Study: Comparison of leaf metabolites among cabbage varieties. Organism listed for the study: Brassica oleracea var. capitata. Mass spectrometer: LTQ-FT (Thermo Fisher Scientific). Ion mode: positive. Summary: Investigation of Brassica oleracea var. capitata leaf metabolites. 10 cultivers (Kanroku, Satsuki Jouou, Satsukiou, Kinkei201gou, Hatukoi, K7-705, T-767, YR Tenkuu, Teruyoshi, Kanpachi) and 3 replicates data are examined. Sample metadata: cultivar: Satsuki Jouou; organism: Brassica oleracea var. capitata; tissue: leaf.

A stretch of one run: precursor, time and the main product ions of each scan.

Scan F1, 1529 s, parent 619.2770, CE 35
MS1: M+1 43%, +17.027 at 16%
287.2270 (rel. 3) | 452.2622 (rel. 35) | 460.2456 (rel. 7) | 496.0409 (rel. 4) | 575.1531 (rel. 100) | 601.1599 (rel. 94)

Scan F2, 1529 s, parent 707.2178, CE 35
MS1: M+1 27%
207.1040 (rel. 26) | 321.1111 (rel. 6) | 339.1239 (rel. 57) | 351.0287 (rel. 13) | 369.0444 (rel. 100) | 545.1424 (rel. 2) | 595.4828 (rel. 3)

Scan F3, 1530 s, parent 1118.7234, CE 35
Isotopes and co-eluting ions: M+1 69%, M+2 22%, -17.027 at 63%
502.3051 (rel. 17) | 760.0446 (rel. 30) | 878.5919 (rel. 30) | 987.9133 (rel. 38) | 1085.2925 (rel. 100) | 1090.9856 (rel. 38)

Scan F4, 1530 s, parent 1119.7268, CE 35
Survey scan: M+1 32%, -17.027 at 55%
575.2465 (rel. 11) | 689.1158 (rel. 15) | 751.7825 (rel. 12) | 754.1663 (rel. 11) | 865.4092 (rel. 16) | 892.4082 (rel. 23) | 1031.0514 (rel. 9) | 1064.9685 (rel. 100) | 1091.8264 (rel. 15) | 1093.3497 (rel. 85)

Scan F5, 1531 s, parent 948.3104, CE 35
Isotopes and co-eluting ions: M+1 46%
351.0555 (rel. 18) | 431.3432 (rel. 18) | 438.4435 (rel. 23) | 486.0350 (rel. 12) | 501.0009 (rel. 36) | 513.5882 (rel. 11) | 592.3459 (rel. 55) | 684.5833 (rel. 13) | 722.4230 (rel. 31) | 739.5734 (rel. 37) | 749.4598 (rel. 22) | 785.2421 (rel. 9) | 845.3832 (rel. 4) | 872.2466 (rel. 26) | 886.7972 (rel. 19) | 894.8541 (rel. 5) | 915.8807 (rel. 17) | 929.4784 (rel. 17) | 930.4425 (rel. 100)

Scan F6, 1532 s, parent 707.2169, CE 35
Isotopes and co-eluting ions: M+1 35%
207.1429 (rel. 30) | 321.1086 (rel. 7) | 339.0743 (rel. 58) | 351.0786 (rel. 11) | 368.9871 (rel. 100) | 544.5676 (rel. 3)

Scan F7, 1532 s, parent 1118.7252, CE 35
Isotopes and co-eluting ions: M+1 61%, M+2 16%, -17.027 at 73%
597.5497 (rel. 40) | 751.3422 (rel. 100) | 955.9326 (rel. 30)

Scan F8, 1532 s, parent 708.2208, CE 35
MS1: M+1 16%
207.0673 (rel. 33) | 208.1018 (rel. 18) | 233.2939 (rel. 3) | 261.2431 (rel. 2) | 291.2838 (rel. 5) | 293.0192 (rel. 2) | 302.9786 (rel. 2) | 321.0474 (rel. 9) | 322.0599 (rel. 5) | 333.2048 (rel. 3) | 339.1198 (rel. 66) | 340.1564 (rel. 36) | 350.9432 (rel. 8) | 351.8757 (rel. 4) | 369.0834 (rel. 100) | 370.0598 (rel. 83) | 483.0764 (rel. 3) | 492.2534 (rel. 5) | 544.8264 (rel. 4) | 546.0039 (rel. 11) | 595.2068 (rel. 5) | 595.8632 (rel. 10) | 596.7630 (rel. 4) | 609.3558 (rel. 5) | 612.1823 (rel. 4) | 688.8354 (rel. 2) | 690.5062 (rel. 6)

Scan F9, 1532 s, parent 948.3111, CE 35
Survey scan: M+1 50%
379.2979 (rel. 32) | 401.3381 (rel. 14) | 433.4225 (rel. 81) | 485.9789 (rel. 23) | 540.4158 (rel. 18) | 561.6931 (rel. 13) | 592.5422 (rel. 35) | 640.7073 (rel. 19) | 698.6689 (rel. 100) | 722.2795 (rel. 6) | 739.1153 (rel. 24) | 739.7585 (rel. 10) | 752.3713 (rel. 39) | 768.5295 (rel. 8) | 792.2764 (rel. 17) | 821.9459 (rel. 25) | 829.6671 (rel. 10) | 834.5968 (rel. 29) | 836.1854 (rel. 14) | 847.9604 (rel. 17) | 862.9483 (rel. 21) | 867.5898 (rel. 23) | 885.2665 (rel. 30) | 930.6858 (rel. 75) | 933.6758 (rel. 15)

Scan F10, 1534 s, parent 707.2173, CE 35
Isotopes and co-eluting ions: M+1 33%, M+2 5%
207.0438 (rel. 28) | 321.1489 (rel. 9) | 339.0597 (rel. 70) | 351.0599 (rel. 16) | 369.1431 (rel. 100) | 544.8361 (rel. 4)

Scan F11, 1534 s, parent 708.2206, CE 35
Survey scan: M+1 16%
207.0710 (rel. 50) | 208.0932 (rel. 22) | 217.1689 (rel. 4) | 261.1324 (rel. 3) | 292.0598 (rel. 2) | 315.3218 (rel. 2) | 322.1267 (rel. 7) | 333.1539 (rel. 5) | 334.1898 (rel. 3) | 338.9762 (rel. 88) | 340.0932 (rel. 49) | 351.1861 (rel. 19) | 352.2386 (rel. 8) | 369.0472 (rel. 100) | 370.1204 (rel. 94) | 499.7520 (rel. 2) | 544.4777 (rel. 4) | 559.4734 (rel. 2) | 565.8646 (rel. 2) | 577.4250 (rel. 2) | 595.4177 (rel. 21) | 596.5263 (rel. 3) | 672.1332 (rel. 7) | 678.0905 (rel. 4) | 684.8226 (rel. 4) | 689.3832 (rel. 2)

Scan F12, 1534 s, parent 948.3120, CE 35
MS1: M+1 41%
353.3332 (rel. 10) | 440.6569 (rel. 18) | 454.3671 (rel. 24) | 512.2398 (rel. 8) | 523.2658 (rel. 10) | 557.2233 (rel. 22) | 580.1395 (rel. 9) | 590.1749 (rel. 20) | 592.4376 (rel. 85) | 609.5803 (rel. 24) | 618.8442 (rel. 3) | 629.4148 (rel. 8) | 680.7668 (rel. 6) | 703.4865 (rel. 21) | 720.3892 (rel. 9) | 722.4785 (rel. 100) | 739.5926 (rel. 55) | 741.6092 (rel. 11) | 749.4590 (rel. 47) | 785.1976 (rel. 12) | 871.4522 (rel. 25) | 873.3459 (rel. 40) | 897.8172 (rel. 93) | 902.2634 (rel. 19) | 904.6785 (rel. 2) | 930.4512 (rel. 35)
